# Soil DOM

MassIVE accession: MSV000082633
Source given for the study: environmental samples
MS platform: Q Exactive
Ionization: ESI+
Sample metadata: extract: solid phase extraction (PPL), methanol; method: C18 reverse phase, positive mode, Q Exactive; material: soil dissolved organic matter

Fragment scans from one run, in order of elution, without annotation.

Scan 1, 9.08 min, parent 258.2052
mz,intensity
81.0697,9
83.0853,7
95.0851,8
97.1008,6
107.0851,8
121.1006,7
163.1475,24
173.1317,9
180.1739,25
181.1578,11
198.1842,4
208.1687,7
226.1793,100

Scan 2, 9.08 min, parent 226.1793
mz,intensity
79.0541,6
81.0697,25
83.0854,22
84.9595,4
91.0540,4
93.0696,11
95.0852,20
97.0645,7
97.1009,16
100.0753,5
107.0852,19
109.1008,4
110.0961,5
111.0800,7
114.0911,6
121.1007,17
124.1116,8
125.0957,4
131.0848,5
135.1161,5
138.1273,5
162.0069,5
163.1476,36
173.1320,9
180.1740,77
181.1579,12
190.1583,4
198.1844,10
208.1687,10
226.1794,100

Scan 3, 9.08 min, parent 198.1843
mz,intensity
81.0697,24
83.0853,49
86.0598,9
91.0539,55
93.0695,13
95.0852,20
97.0645,15
97.1008,42
100.0752,19
107.0852,28
109.1007,11
111.0800,11
114.0909,21
121.1009,18
123.1162,9
125.0956,12
128.1063,10
135.1163,13
139.1110,3
139.1471,3
156.1738,4
163.1475,71
181.1010,3
181.1580,52
198.1844,100

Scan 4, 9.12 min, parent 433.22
mz,intensity
93.0696,8
95.0851,12
105.0697,11
107.0852,10
109.0641,17
109.1011,18
115.0386,8
119.0851,27
121.0642,9
121.1003,8
123.0800,20
135.0798,12
137.0950,10
145.1011,11
147.1161,12
149.0954,21
151.0746,9
157.1012,8
159.1161,9
161.0958,19
165.0899,10
171.1158,9
173.0960,10
173.1317,8
175.0753,10
175.1110,10
187.1113,10
189.0894,9
191.1057,10
215.1082,8
225.1262,9
323.1644,8
355.1877,18
401.2329,9
415.2524,12
433.2175,100

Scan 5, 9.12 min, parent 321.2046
mz,intensity
85.0646,22
95.0489,24
95.0851,23
107.0849,22
109.1007,21
119.0852,21
121.1008,33
123.0432,29
123.0801,19
133.1006,28
135.0799,28
145.1007,22
159.1161,21
161.0953,18
163.1111,21
165.1268,59
171.1161,19
173.0954,18
173.1316,23
187.1106,30
201.1263,25
215.1059,18
215.1425,24
229.1212,25
243.1373,37
247.1325,21
261.1103,21
261.1482,24
261.1828,21
271.1317,26
285.1838,21
289.1420,40
289.1784,29
303.1582,26
303.1938,29
321.2042,100

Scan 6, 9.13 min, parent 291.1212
mz,intensity
81.0699,7
95.0853,16
107.0852,14
119.0851,14
121.1007,7
133.1014,11
143.0849,12
145.1007,12
149.0956,7
157.1008,30
159.1161,15
171.1163,21
173.1323,13
175.0746,15
175.1110,17
185.0952,37
185.1322,7
189.0898,25
189.1268,17
199.1110,16
203.1058,37
213.0901,38
213.1254,22
217.0851,26
217.1207,25
223.0747,11
231.1008,100
231.1356,34
241.0850,72
245.1526,21
259.0951,69
259.1301,25
273.1142,24
273.1470,29
273.1834,19
291.1211,51

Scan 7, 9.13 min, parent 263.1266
mz,intensity
95.0850,7
105.0695,8
107.0853,6
119.0853,12
121.1008,6
133.1003,12
143.0848,6
145.1006,9
147.1169,10
149.0950,6
157.1006,16
159.1162,9
161.0958,12
161.1320,9
171.1162,10
175.0747,7
175.1116,15
175.1474,12
185.0954,41
185.1318,17
187.1106,11
189.0901,17
189.1266,17
203.0699,5
203.1058,84
203.1423,27
213.0906,19
217.1214,7
217.1578,8
231.1009,100
231.1363,29
245.1158,6
245.1533,13
249.1115,6
263.1269,17

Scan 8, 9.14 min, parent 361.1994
mz,intensity
95.0851,16
97.0645,10
107.0851,15
109.0644,10
111.0800,7
131.0488,10
133.1009,6
135.0797,7
147.1166,6
149.0953,10
157.1002,7
161.0953,11
174.1270,14
175.1097,8
229.1223,6
237.1268,10
241.1217,12
255.1005,13
255.1373,12
269.1159,13
269.1530,14
283.1312,13
283.1672,20
287.1635,13
301.1420,12
301.1781,19
311.1275,11
311.1628,23
315.1943,15
329.1357,13
329.1737,22
343.1519,16
343.1893,23
343.2256,9
344.2953,9
361.1987,100

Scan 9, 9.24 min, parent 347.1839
mz,intensity
93.0697,12
95.0854,10
107.0853,13
109.1007,11
111.0802,10
119.0852,11
123.0800,12
133.1008,13
135.0798,11
149.0957,11
159.1165,11
161.0957,11
171.1165,11
185.0954,10
185.1319,14
191.1058,11
199.1108,11
227.1061,13
241.1216,10
241.1580,12
255.1014,10
255.1368,16
269.1518,26
273.1114,12
273.1476,30
287.1272,15
287.1630,22
297.1469,14
301.1777,11
311.1621,16
311.1996,13
315.1572,52
315.1938,13
329.1727,22
329.2094,25
347.1825,100

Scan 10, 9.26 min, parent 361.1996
mz,intensity
93.0696,9
95.0851,9
109.0644,10
119.0851,10
121.0636,8
133.1007,10
135.0799,5
157.1003,11
173.0955,5
187.1115,9
191.1060,5
199.1109,12
209.1324,9
213.1259,10
241.1212,8
241.1573,5
255.1370,5
255.1742,9
269.1161,12
269.1518,12
283.1679,17
287.1252,9
297.1828,8
301.1422,15
301.1782,16
311.1625,18
311.1985,12
315.1584,5
315.1945,15
329.1371,18
329.1737,24
329.2098,18
343.1533,6
343.1888,25
343.2259,12
361.1984,100

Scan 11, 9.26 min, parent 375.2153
mz,intensity
81.0698,6
83.0491,6
93.0695,6
95.0852,16
107.0853,7
109.0642,13
119.0852,11
121.1008,16
123.0801,14
123.1164,7
133.1007,7
135.0805,7
157.1008,7
161.0954,6
163.0748,11
165.0901,10
169.0998,7
175.1116,7
199.1110,7
237.1268,7
279.1735,13
283.1314,7
283.1676,7
297.1473,13
297.1833,19
301.1773,6
315.1580,11
315.1913,8
325.1437,10
325.1782,17
329.2121,7
343.1519,13
343.1898,28
357.1666,12
357.2051,21
375.2147,100

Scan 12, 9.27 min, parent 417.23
mz,intensity
81.0697,10
93.0696,17
95.0853,20
107.0852,18
109.0645,18
111.0799,8
119.0856,16
121.1008,17
123.0798,26
133.1012,10
135.0792,16
136.0757,8
145.1006,9
151.0749,16
158.1169,9
161.0956,10
172.1329,9
173.0954,16
173.1354,10
175.1109,17
177.0901,9
185.1319,9
187.1106,9
201.1295,16
203.1053,8
321.1832,8
339.1958,13
353.2090,8
357.2039,15
367.1884,16
381.2462,8
385.1602,9
385.2010,20
399.2146,20
399.2571,8
417.2315,100

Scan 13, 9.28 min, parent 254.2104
mz,intensity
79.0540,8
81.0697,56
83.0854,10
93.0695,15
95.0852,100
97.1010,8
107.0852,12
109.1008,63
119.0851,9
121.1007,29
123.1162,17
131.0851,7
133.1008,5
135.1162,25
137.0955,6
145.1010,8
149.1320,6
159.1167,6
173.1319,4
191.1788,11
201.1627,19
219.1737,10
237.1839,39
254.2106,23

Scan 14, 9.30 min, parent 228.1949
mz,intensity
79.0540,6
81.0696,42
83.0852,35
85.0644,5
91.0537,6
93.0694,12
95.0850,100
97.0643,8
97.1006,26
105.0693,7
107.0849,8
109.1006,66
111.0798,10
111.1161,4
119.0848,19
121.1004,6
123.0797,5
123.1161,8
133.1004,23
135.1160,6
137.0953,8
147.1160,12
149.1317,8
151.1473,11
175.1472,63
193.1576,25
211.1681,8
228.1946,10

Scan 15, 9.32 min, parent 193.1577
mz,intensity
79.0540,7
81.0697,23
83.0852,4
85.0646,4
91.0538,11
93.0695,18
95.0851,38
97.0644,6
105.0694,13
107.0851,15
109.1007,22
111.0799,6
119.0850,28
121.1006,10
123.0799,4
133.1005,30
135.1161,11
137.0956,4
147.1162,16
149.1319,17
175.1474,88
193.1577,100

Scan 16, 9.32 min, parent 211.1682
mz,intensity
79.0540,10
81.0697,48
83.0489,4
83.0853,37
85.0645,8
91.0538,16
93.0695,23
95.0851,98
97.0643,18
97.1007,32
99.0799,4
105.0694,17
107.0850,16
109.1007,58
111.0799,12
111.1163,5
119.0850,39
121.1006,11
123.0798,9
123.1162,4
133.1005,42
135.1161,12
137.0955,12
147.1161,19
149.1319,16
151.1111,5
151.1474,18
175.1473,100
193.1577,39
211.1682,23

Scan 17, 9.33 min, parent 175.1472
mz,intensity
79.0542,5
81.0697,12
88.0212,3
91.0539,11
93.0695,11
95.0851,9
105.0695,13
107.0850,6
109.1011,2
119.0850,26
130.0316,3
131.0850,1
133.1006,30
147.1162,18
175.1474,100

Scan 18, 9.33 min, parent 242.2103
mz,intensity
79.0540,3
81.0697,14
83.0853,9
84.0804,1
91.0538,3
93.0695,8
95.0851,22
97.0643,3
97.1008,4
100.0752,2
105.0694,4
107.0850,4
109.1007,14
111.0799,3
114.0909,1
119.0850,7
121.1005,3
123.1162,2
125.0956,2
133.1005,8
135.1163,1
147.1160,4
149.1317,2
151.1470,1
175.1474,12
192.1740,4
193.1577,4
210.1843,26
225.1840,10
242.2103,100

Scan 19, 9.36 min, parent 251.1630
mz,intensity
81.0698,22
93.0696,18
95.0852,22
98.9837,10
105.0694,11
107.0851,33
109.1007,23
119.0850,15
121.1009,18
123.0801,11
123.1161,10
131.0852,23
133.1004,14
135.0799,40
135.1162,18
137.0953,11
145.1005,23
147.1162,15
149.0953,33
149.1320,14
159.1163,29
163.1109,27
163.1474,18
173.0954,12
173.1317,43
175.1109,11
177.0901,34
177.1261,31
191.1054,31
191.1422,92
201.1268,14
205.1581,14
219.1031,24
219.1372,100
233.1527,45
251.1630,96

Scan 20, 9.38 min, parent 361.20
mz,intensity
81.0695,12
95.0852,17
107.0851,16
109.0643,12
119.0853,17
121.1006,12
135.0799,14
137.0950,11
145.1004,16
149.0956,13
155.1536,18
156.1573,11
157.1008,12
161.0952,12
171.1161,13
173.0955,14
174.1271,32
189.1264,12
191.1056,15
231.1367,11
241.1212,16
241.1579,15
251.0330,22
255.1730,12
269.1516,11
283.1320,13
283.1675,20
287.1994,16
301.1787,20
311.1615,14
311.1986,17
315.1941,12
329.1723,25
329.2098,17
343.1881,26
361.1981,100

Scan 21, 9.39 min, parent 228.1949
mz,intensity
81.0697,41
83.0853,34
85.0646,6
91.0542,5
93.0695,12
95.0851,100
97.0643,9
97.1007,27
105.0693,6
107.0851,8
109.1008,66
111.0800,11
119.0848,19
121.1005,7
123.0796,6
123.1163,7
133.1008,24
135.1162,9
137.0953,8
147.1164,12
149.1317,8
151.1469,10
163.9645,6
175.1473,73
193.1576,31
211.1686,10
213.0785,6
228.1957,11

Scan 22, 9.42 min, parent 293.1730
mz,intensity
81.0698,6
95.0852,8
109.1008,8
119.0849,9
121.1009,10
133.1004,11
145.1006,8
147.1165,9
159.0795,9
159.1165,9
163.0746,5
173.0951,9
173.1317,11
175.1106,7
177.0900,6
187.1112,6
187.1473,10
189.1627,8
191.0697,6
191.1060,7
201.0898,8
201.1275,8
215.1059,6
215.1422,17
219.1009,5
219.1373,7
229.1942,19
233.1187,10
233.1527,100
243.1364,9
247.1680,6
261.1120,5
261.1473,84
275.1625,10
275.1989,5
293.1730,30

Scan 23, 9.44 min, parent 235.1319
mz,intensity
93.0694,3
119.0851,4
123.0433,3
133.1005,5
147.1162,4
151.0746,7
161.0589,10
161.0953,4
161.1316,3
175.0748,5
175.1109,9
175.1471,4
179.0694,70
189.1264,6
189.1628,5
193.1220,3
203.1057,3
217.1217,13
235.1318,100

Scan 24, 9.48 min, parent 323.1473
mz,intensity
85.0646,5
143.0849,7
161.0954,6
171.0797,9
175.0746,5
181.0850,5
183.0645,5
185.0584,4
189.0540,9
189.0900,17
195.1005,11
197.0799,20
199.0744,35
203.0692,5
203.1056,13
208.0721,4
211.0591,24
213.0901,10
216.0775,6
217.0851,54
221.0800,14
227.0693,22
231.1006,77
235.0956,14
241.0849,12
245.1160,12
247.0954,8
249.1108,17
259.0951,53
263.1266,38
273.1111,14
291.1212,100
291.1564,5
305.1369,6
323.1483,6

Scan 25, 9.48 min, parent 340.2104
mz,intensity
135.1158,4
171.0794,5
175.0742,4
181.0853,5
189.0898,8
195.0999,6
197.0796,10
199.0746,14
203.1055,8
211.0590,12
213.0904,5
217.0850,30
221.0793,9
227.0694,13
231.1006,48
231.1367,4
235.0955,6
241.0841,7
245.1164,6
245.1528,8
249.1100,9
259.0952,42
263.1261,24
263.1621,8
273.1100,10
273.1460,6
291.1212,100
291.1557,8
305.1359,5
305.1717,6
323.1467,9
323.1833,10

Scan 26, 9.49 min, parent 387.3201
mz,intensity
81.0698,4
93.0696,6
95.0851,4
109.0644,5
109.1007,4
115.0861,100
116.0700,9
119.0852,5
121.1005,5
171.1164,4
173.0952,5
313.1773,5
327.1939,5
337.1792,5
341.2076,5
351.2993,10
355.1511,5
355.1887,8
369.2048,9
369.3089,13
387.3197,5

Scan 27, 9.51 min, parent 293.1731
mz,intensity
95.0855,7
107.0850,10
109.1010,11
119.0852,9
121.1003,9
133.1010,8
145.1004,12
149.0958,7
157.1009,7
159.0800,14
159.1161,11
163.0746,9
169.0486,43
173.0954,9
173.1314,13
177.0902,11
187.1476,9
191.1061,7
197.1315,6
201.0900,8
201.1264,12
205.0848,17
215.1062,7
215.1418,16
219.1011,12
219.1363,10
224.1033,10
225.1110,24
233.1161,9
233.1525,34
237.1110,13
243.1365,13
247.1692,8
261.1471,37
275.1634,13
293.1738,100

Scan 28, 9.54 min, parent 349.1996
mz,intensity
83.0490,20
95.0850,17
105.0696,18
107.0850,19
109.0642,20
109.1008,17
119.0851,20
133.1004,19
135.0797,25
145.1003,20
159.1160,18
163.1110,15
171.1164,18
173.0957,21
173.1317,15
175.1111,18
183.1157,20
211.1467,18
213.1268,15
225.1263,15
229.1210,23
229.1573,16
239.1412,16
253.1578,16
257.1520,22
271.1679,46
275.1628,20
285.1822,15
289.1422,22
289.1786,26
299.1628,26
313.1775,16
317.1730,48
331.1883,38
331.2256,15
349.1973,100

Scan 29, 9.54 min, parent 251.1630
mz,intensity
131.0849,9
145.1005,11
173.1317,51
191.1421,15
219.1371,100
251.1632,5

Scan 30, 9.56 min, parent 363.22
mz,intensity
81.0698,41
93.0695,29
95.0851,42
107.0852,54
109.0644,30
119.0850,32
121.0641,36
121.1007,42
133.1003,49
135.0797,36
145.1009,30
147.1165,35
149.0956,36
159.1163,34
165.0904,33
171.1167,29
174.1274,54
175.1112,31
175.1306,80
177.0898,32
187.1112,37
215.1421,31
257.1523,38
257.1884,29
271.1302,29
271.1683,42
285.1485,31
285.1836,72
303.1570,31
303.1931,45
313.1412,30
313.1775,51
331.1522,52
331.1889,95
345.1680,33
345.2049,100

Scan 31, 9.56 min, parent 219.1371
mz,intensity
105.0695,8
107.0849,8
119.0853,10
121.1006,8
131.0850,26
133.1005,8
135.0799,4
145.1006,33
147.1162,5
158.1085,5
159.0798,10
159.1162,11
173.1318,100
177.0904,6
191.1421,21
201.1261,10
219.1373,93

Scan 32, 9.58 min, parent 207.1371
mz,intensity
95.0852,6
109.0644,5
109.1009,5
119.0850,5
121.1005,6
123.0799,6
133.1009,6
137.0951,6
147.0799,5
147.1163,8
161.1319,7
165.1129,6
165.1269,17
179.1422,100
207.1372,64

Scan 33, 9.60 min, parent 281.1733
mz,intensity
81.0697,6
93.0695,5
95.0852,9
105.0694,6
107.0850,11
109.0643,5
119.0848,7
121.1006,10
123.0801,4
133.1002,8
145.1006,5
147.1159,6
151.0750,5
151.1111,5
161.0956,9
161.1316,11
165.0905,5
171.1161,6
175.1476,23
177.1631,18
179.1058,17
185.1319,6
189.1262,9
193.1582,5
203.1421,21
207.1371,4
221.1529,64
231.1377,13
235.1686,6
249.1475,100
263.1632,9
263.1995,4
281.1735,14

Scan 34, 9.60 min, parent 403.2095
mz,intensity
81.0698,14
95.0851,18
105.0697,12
107.0853,14
109.0647,7
109.1005,13
111.0801,8
119.0855,7
121.0641,7
121.1005,16
123.0798,13
133.1006,15
135.0799,8
137.0951,12
145.1007,16
147.0800,8
147.1161,8
159.1162,17
161.0953,13
171.1153,11
173.0956,16
187.1110,7
191.1056,8
197.1317,8
217.1225,13
233.1525,17
311.1632,13
325.1779,13
335.1610,8
339.2314,7
357.2420,12
371.1832,18
371.2202,7
385.1974,16
385.2377,18
403.2040,100

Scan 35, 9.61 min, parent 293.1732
mz,intensity
93.0695,12
95.0852,19
105.0332,11
107.0852,19
109.0644,11
109.1006,12
119.0849,19
121.1007,14
133.1004,19
135.0795,11
135.1166,11
137.0956,12
145.1009,19
147.1162,16
149.0954,15
159.0803,22
159.1161,20
161.0955,13
163.0746,12
163.1114,14
173.0957,26
173.1314,31
177.0903,13
201.0898,14
201.1268,29
215.1423,36
219.1010,16
219.1368,38
233.1157,15
233.1529,76
243.1371,23
247.1687,15
261.1476,100
275.1648,24
275.1983,25
293.1730,80

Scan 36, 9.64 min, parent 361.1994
mz,intensity
115.0749,9
174.1268,5
217.1216,17
269.1516,8
283.1675,9
287.1628,100
301.1782,7
311.1617,9
329.1732,58
343.1886,6
361.1982,52

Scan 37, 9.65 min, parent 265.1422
mz,intensity
119.0851,4
121.0278,10
145.1005,6
149.0591,82
173.1321,4
177.0900,4
187.1475,5
191.1064,5
191.1422,6
205.1215,100
205.1579,6
233.1164,99
233.1511,14
247.1685,5

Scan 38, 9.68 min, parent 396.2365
mz,intensity
81.0697,17
95.0853,17
107.0851,25
109.1008,19
119.0854,20
121.1008,20
133.1008,15
135.0797,16
145.1005,16
157.1005,15
159.1163,17
165.0897,9
173.1318,16
185.1528,61
217.1220,15
241.1577,17
269.1518,28
283.1675,26
287.1628,26
297.1474,16
301.1783,36
301.2132,13
311.1653,9
311.1997,19
315.2302,15
319.1888,19
329.1728,45
329.2101,19
333.2026,17
347.1841,100
347.2217,15
355.1879,17
361.1982,36
361.2375,27
379.2106,33
379.2491,13

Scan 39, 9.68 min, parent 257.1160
mz,intensity
105.0331,100
229.1215,10
257.1169,17

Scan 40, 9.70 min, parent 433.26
mz,intensity
81.0697,27
93.0695,63
95.0489,65
95.0851,54
105.0695,33
107.0848,87
109.0643,32
109.1007,33
111.0801,62
119.0850,75
121.1005,89
123.0799,69
131.0848,27
133.1002,55
135.0799,33
137.0958,29
145.1006,65
147.0797,28
149.0956,57
151.0753,30
153.0901,27
157.1003,28
159.1163,50
161.0955,32
165.0901,31
173.0952,33
175.1109,27
179.1056,32
185.1316,31
201.1263,28
211.1461,30
213.1270,30
267.1369,28
323.1638,28
415.2504,33
433.2598,100
